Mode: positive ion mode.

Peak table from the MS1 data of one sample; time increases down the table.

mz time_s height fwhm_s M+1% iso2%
140.962 935 1.3e1 3 - -
499.517 935 1.1e1 7 - -
101.510 935 3.8e1 20 - -
718.716 935 2.0e1 3 - -
542.573 935 1.9e1 4 - -
665.689 935 1.6e1 5 - -
478.435 935 1.2e1 3 - -
679.702 935 1.1e1 4 - -
536.525 936 4.6e1 22 - -
142.998 936 2.7e1 3 - -
600.554 936 2.2e1 6 - -
670.626 936 1.9e1 3 - -
556.586 936 1.9e1 3 - -
313.909 936 1.4e1 3 - -
568.587 936 4.7e1 13 - -
554.571 936 4.1e1 7 - -
758.578 936 2.2e1 12 - -
429.410 936 1.9e1 3 - -
466.426 936 1.9e1 5 - -
499.517 936 1.1e1 7 - -
681.730 936 8.1e0 5 - -
632.622 937 3.9e1 6 - -
223.997 937 3.6e1 6 - -
101.012 937 3.5e1 18 - -
549.527 937 2.2e1 4 - -
559.491 937 1.3e1 4 - -
641.675 937 1.0e1 5 - -
562.538 937 4.9e1 20 - -
407.336 937 4.1e1 4 - -
563.534 937 3.2e1 3 - -
567.581 937 2.6e1 12 - -
539.539 937 2.6e1 4 - -
690.691 937 2.3e1 8 - -
518.467 937 1.8e1 3 - -
584.632 937 1.5e1 5 - -
633.617 938 3.2e1 6 - -
649.664 938 3.0e1 5 - -
520.500 938 2.1e1 4 - -
158.970 938 1.8e1 4 - -
873.428 938 1.1e1 9 - -
661.667 938 2.0e1 4 - -
692.693 938 2.0e1 5 - -
673.647 938 2.0e1 6 - -
544.503 938 1.9e1 5 - -
839.506 938 1.9e1 8 - -
547.517 938 1.8e1 4 - -
668.612 938 1.7e1 4 - -
684.644 938 1.6e1 9 - -
963.594 938 1.5e1 5 - -
526.435 938 1.3e1 3 - -
536.518 939 4.8e1 3 - -
646.642 939 3.3e1 2 - -
630.612 939 3.1e1 6 - -
700.676 939 1.7e1 9 - -
548.525 939 4.1e1 8 - -
664.668 939 3.2e1 4 - -
663.660 939 2.3e1 3 - -
635.634 939 2.2e1 9 - -
511.499 939 1.9e1 4 - -
470.482 939 1.6e1 5 - -
513.522 939 1.5e1 4 - -
716.207 939 9.1e0 3 - -
648.650 940 4.3e1 8 - -
662.671 940 3.4e1 9 - -
625.653 940 2.2e1 12 - -
607.606 940 2.8e1 9 - -
523.510 940 2.3e1 8 - -
182.198 940 2.1e1 5 - -
598.543 940 1.7e1 6 - -
698.673 940 1.6e1 4 - -
489.335 940 8.1e0 5 - -
574.544 941 3.8e1 5 - -
546.511 941 2.5e1 11 - -
142.994 941 2.4e1 7 - -
583.609 941 2.4e1 5 - -
533.506 941 1.5e1 6 - -
167.990 941 1.2e1 6 - -
933.656 941 4.3e1 4 - -
537.525 941 2.8e1 13 - -
558.506 941 1.8e1 4 - -
677.682 941 1.8e1 6 - -
703.685 941 1.4e1 5 - -
445.320 941 1.2e1 7 - -
452.421 941 1.2e1 4 - -
604.581 942 4.8e1 2 - -
223.997 942 3.9e1 4 - -
663.670 942 2.2e1 3 - -
555.574 942 2.1e1 5 - -
313.250 942 2.1e1 3 - -
484.496 942 1.8e1 5 - -
140.967 942 1.8e1 3 - -
527.543 942 1.8e1 6 - -
617.586 942 4.0e1 7 - -
624.656 942 3.3e1 9 - -
656.612 942 2.7e1 4 - -
589.558 942 2.3e1 4 - -
670.633 942 2.0e1 4 - -
655.611 942 1.8e1 6 - -
940.633 942 1.3e1 4 - -
744.745 942 1.0e1 5 - -
273.172 942 9.1e0 3 - -
605.586 943 3.0e1 11 - -
642.607 943 2.5e1 8 - -
486.265 943 2.4e1 8 - -
934.656 943 2.2e1 7 - -
584.608 943 2.0e1 3 - -
113.972 943 1.6e1 9 - -
102.133 943 1.6e1 9 - -
634.638 943 4.5e1 8 - -
610.635 943 4.1e1 8 - -
660.649 943 3.8e1 24 - -
542.574 943 2.0e1 8 - -
498.487 943 1.8e1 5 - -
841.554 943 1.8e1 3 - -
765.488 943 1.8e1 5 - -
137.966 943 9.7e0 7 - -
933.638 944 4.8e1 8 46 -
674.666 944 3.2e1 20 - -
553.560 944 3.1e1 7 - -
508.494 944 3.1e1 13 - -
658.639 944 2.6e1 3 - -
558.513 944 2.0e1 13 - -
509.356 944 1.8e1 5 - -
653.683 944 1.7e1 6 - -
113.521 944 1.2e1 5 - -
588.549 944 3.8e1 3 - -
146.986 944 3.4e1 24 - -
142.998 944 2.0e1 16 - -
509.342 944 1.5e1 5 - -
861.517 944 1.5e1 4 - -
530.474 944 1.2e1 6 - -
217.103 944 1.1e1 4 - -
455.423 944 1.0e1 4 - -
586.541 945 3.0e1 5 - -
182.192 945 2.1e1 3 - -
513.532 945 1.9e1 3 - -
716.703 945 1.5e1 8 - -
582.600 945 4.7e1 3 - -
496.492 945 3.1e1 3 - -
633.602 945 2.6e1 4 - -
575.552 945 2.0e1 5 - -
500.524 945 1.8e1 6 - -
453.799 945 1.6e1 6 - -
136.026 945 1.5e1 11 - -
665.465 945 1.0e1 5 - -
608.622 946 4.2e1 7 - -
630.604 946 4.1e1 8 - -
536.521 946 4.1e1 4 - -
600.558 946 2.9e1 11 - -
621.629 946 2.8e1 6 - -
911.561 946 1.3e1 4 - -
103.962 946 1.2e1 3 - -
664.667 946 2.3e1 4 - -
466.433 946 1.7e1 5 - -
588.559 947 4.8e1 7 - -
662.668 947 4.6e1 8 - -
551.539 947 4.3e1 7 - -
593.587 947 4.2e1 6 - -
522.509 947 3.7e1 17 - -
567.581 947 3.7e1 4 - -
186.987 947 3.6e1 11 - -
603.568 947 2.9e1 9 - -
561.526 947 2.6e1 11 - -
663.661 947 2.5e1 7 - -
643.611 947 2.1e1 4 - -
140.963 947 2.1e1 10 - -
573.517 947 1.9e1 5 - -
782.593 947 1.3e1 5 - -
733.734 947 9.2e0 4 - -
442.445 947 8.6e0 7 - -
149.028 947 8.0e0 6 - -
638.656 947 3.8e1 4 - -
676.679 947 3.7e1 4 - -
652.668 947 3.3e1 6 - -
635.640 947 3.0e1 10 - -
619.609 947 2.7e1 5 - -
525.530 947 2.0e1 5 - -
396.229 947 2.0e1 7 - -
112.089 947 1.9e1 6 - -
113.966 947 1.7e1 5 - -
170.101 947 1.7e1 3 - -
715.205 947 1.5e1 4 - -
391.288 947 1.4e1 7 - -
574.544 948 4.2e1 12 - -
631.613 948 2.6e1 6 - -
245.890 948 2.3e1 4 - -
670.630 948 2.3e1 3 - -
484.399 948 2.2e1 5 - -
401.288 948 2.0e1 3 - -
682.629 948 1.8e1 4 - -
571.495 948 1.6e1 5 - -
354.204 948 3.2e1 3 - -
544.486 948 1.9e1 12 - -
691.706 948 1.5e1 3 - -
472.496 948 1.3e1 4 - -
399.217 948 9.1e0 4 - -
581.589 949 3.9e1 8 - -
339.347 949 3.8e1 5 - -
688.682 949 2.6e1 15 - -
393.226 949 1.9e1 5 - -
